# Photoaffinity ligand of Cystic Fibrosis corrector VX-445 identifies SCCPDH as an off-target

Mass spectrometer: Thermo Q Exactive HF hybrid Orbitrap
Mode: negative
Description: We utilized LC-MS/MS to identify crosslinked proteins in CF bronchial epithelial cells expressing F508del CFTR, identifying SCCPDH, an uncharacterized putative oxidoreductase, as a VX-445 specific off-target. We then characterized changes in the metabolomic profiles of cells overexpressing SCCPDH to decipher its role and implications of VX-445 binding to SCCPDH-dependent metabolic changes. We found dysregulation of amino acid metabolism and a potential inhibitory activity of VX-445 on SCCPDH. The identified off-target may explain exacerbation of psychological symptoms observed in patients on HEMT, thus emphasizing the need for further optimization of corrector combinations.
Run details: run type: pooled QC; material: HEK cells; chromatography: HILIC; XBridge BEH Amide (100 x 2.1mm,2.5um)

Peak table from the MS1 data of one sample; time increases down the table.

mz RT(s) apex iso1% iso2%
132.867 483 2.2e5 - -
383.115 485 5.7e4 17 -
131.082 486 1.3e5 - -
146.965 487 4.9e4 - -
224.077 487 2.3e4 - -
174.088 487 1.1e5 7 -
378.098 487 2.3e4 24 -
160.841 488 3.6e4 - -
203.067 489 3.1e4 - -
106.041 489 6.9e4 - -
238.994 491 4.0e4 - -
282.036 491 3.0e4 - -
386.062 491 5.3e4 - -
343.020 492 6.9e4 - -
500.073 492 3.4e4 - -
543.115 492 2.7e4 - -
89.024 492 2.2e5 - -
90.010 492 5.9e4 - -
521.133 493 2.0e5 18 6
138.984 493 1.3e5 - -
686.143 493 3.4e4 - -
179.055 494 7.5e4 - -
94.995 494 3.8e4 - -
228.996 494 2.5e4 - -
202.997 495 5.4e4 - -
942.228 495 2.5e4 - -
138.984 495 1.8e5 - -
146.045 495 1.6e5 - -
78.959 495 1.2e5 - -
920.247 495 3.8e4 - -
636.147 495 3.3e4 - -
94.995 496 4.4e4 - -
368.999 496 3.2e4 - -
354.994 496 2.4e4 - -
479.094 496 1.5e5 18 -
480.086 496 4.4e4 - -
220.988 496 4.2e4 - -
474.059 496 3.0e4 - -
447.004 497 4.6e4 - -
367.003 497 3.8e4 - -
527.035 497 2.3e4 - -
254.078 497 3.7e4 - -
431.016 497 3.0e4 - -
128.996 497 2.6e4 - -
217.013 497 2.6e4 - -
116.995 497 2.5e4 - -
76.521 497 1.3e5 - -
635.143 497 1.3e5 - -
94.995 497 4.8e4 - -
331.022 497 2.8e4 - -
363.029 497 2.3e4 - -
89.024 497 2.2e5 - -
101.024 497 3.5e4 - -
173.010 497 2.9e4 - -
93.009 497 2.8e4 - -
276.991 497 2.7e4 - -
463.022 497 2.6e4 - -
404.053 498 1.2e5 15 -
76.521 498 7.0e4 - -
228.996 498 4.2e4 - -
134.017 498 3.9e4 - -
226.994 498 3.2e4 - -
465.017 498 3.1e4 - -
309.084 498 2.9e4 - -
426.035 498 2.8e4 - -
250.995 498 2.5e4 - -
192.023 498 2.5e4 - -
476.075 498 7.8e4 28 -
667.081 498 6.4e4 25 -
187.941 498 6.2e4 - -
288.066 498 6.0e4 - -
166.974 498 5.5e4 - -
232.932 498 3.7e4 - -
211.006 498 3.7e4 - -
117.018 498 3.1e4 - -
334.997 498 3.0e4 - -
481.013 498 2.5e4 - -
209.004 498 2.3e4 - -
307.074 498 1.7e5 - -
141.019 498 3.4e4 - -
131.045 498 3.2e4 - -
396.046 498 2.7e4 - -
293.009 498 2.3e4 - -
351.070 498 1.8e5 15 -
204.070 498 7.0e4 - -
115.003 498 5.3e4 - -
317.007 498 5.1e4 - -
159.077 498 3.9e4 - -
399.010 498 3.0e4 - -
328.990 498 2.5e4 - -
87.009 499 1.0e5 - -
94.995 499 6.5e4 - -
120.993 499 4.9e4 - -
185.006 499 3.9e4 - -
390.870 499 3.5e4 - -
152.996 499 2.8e4 - -
302.991 499 2.8e4 - -
104.995 499 2.7e4 - -
361.996 499 2.4e4 - -
204.033 499 2.4e4 - -
433.012 499 2.4e4 - -
418.996 499 2.3e4 - -
167.996 499 9.9e4 - -
116.928 499 6.4e4 - -
700.157 499 5.9e4 - -
168.981 499 4.9e4 - -
125.024 499 4.7e4 - -
267.010 499 4.2e4 - -
374.114 499 3.9e4 - -
689.063 499 3.8e4 - -
303.055 499 2.8e4 - -
110.024 499 2.4e4 - -
573.261 499 2.4e4 - -
289.012 499 2.4e4 - -
445.031 499 2.3e4 - -
359.996 499 1.2e5 - -
367.105 499 7.3e4 - -
252.994 499 4.4e4 - -
247.093 499 4.3e4 - -
323.013 499 3.7e4 - -
513.019 499 3.2e4 - -
111.008 499 3.1e4 - -
135.029 499 8.6e4 - -
242.052 499 5.3e4 - -
349.013 499 5.1e4 - -
273.979 499 4.3e4 - -
99.009 499 3.9e4 - -
216.036 499 3.7e4 - -
598.247 499 2.5e4 - -
652.212 499 2.5e4 - -
311.000 499 2.3e4 - -
418.183 500 1.9e5 19 -
277.033 500 1.4e5 8 -
168.990 500 1.1e5 - -
175.072 500 1.0e5 - -
249.055 500 8.2e4 - -
572.258 500 7.7e4 - -
185.056 500 7.2e4 - -
291.049 500 7.1e4 - -
147.048 500 4.4e4 - -
707.059 500 3.1e4 - -
201.001 500 2.5e4 - -
302.052 500 2.1e5 - -
526.119 500 2.0e5 21 -
308.099 500 1.1e5 20 -
102.056 500 1.0e5 - -
110.984 500 9.2e4 - -
347.053 500 8.3e4 - -
153.000 500 8.3e4 - -
146.938 500 8.3e4 - -
193.035 500 5.7e4 - -
675.123 500 4.8e4 - -
261.003 500 3.8e4 - -
299.016 500 3.5e4 - -
88.988 500 3.5e4 - -
152.996 500 2.8e4 - -
303.083 500 2.5e4 - -
102.948 500 2.4e4 - -
343.126 500 2.4e4 - -
417.000 500 2.3e4 - -
217.029 500 1.7e5 7 -
235.003 500 5.8e4 - -
285.000 500 5.6e4 - -
240.051 500 3.7e4 - -
188.981 500 3.6e4 - -
697.105 500 3.4e4 - -
273.017 500 2.7e4 - -
449.007 500 2.6e4 - -
165.040 500 2.6e4 - -
249.019 500 2.4e4 - -
229.083 500 8.5e4 - -
118.050 500 7.9e4 - -
145.061 500 6.2e4 - -
94.995 500 6.0e4 - -
518.070 500 5.9e4 - -
170.987 500 3.8e4 - -
86.516 500 3.0e4 - -
536.096 500 2.7e4 - -
200.997 500 2.5e4 - -
455.014 500 2.5e4 - -
218.992 500 2.3e4 - -
195.050 501 1.9e5 - -
114.055 501 7.7e4 - -
348.060 501 5.7e4 - -
409.067 501 4.3e4 - -
128.034 501 1.9e5 - -
229.012 501 1.9e5 9 -
693.120 501 9.0e4 - -
715.102 501 3.9e4 - -
381.019 501 3.6e4 - -
445.981 501 3.6e4 - -
294.085 501 2.4e4 - -
275.089 501 1.8e5 12 -
132.029 501 5.3e4 - -
216.099 501 4.2e4 - -
201.135 501 4.0e4 - -
174.955 502 1.3e5 - -
444.033 502 7.3e4 - -
293.081 502 1.3e5 - -
414.043 502 1.3e5 - -
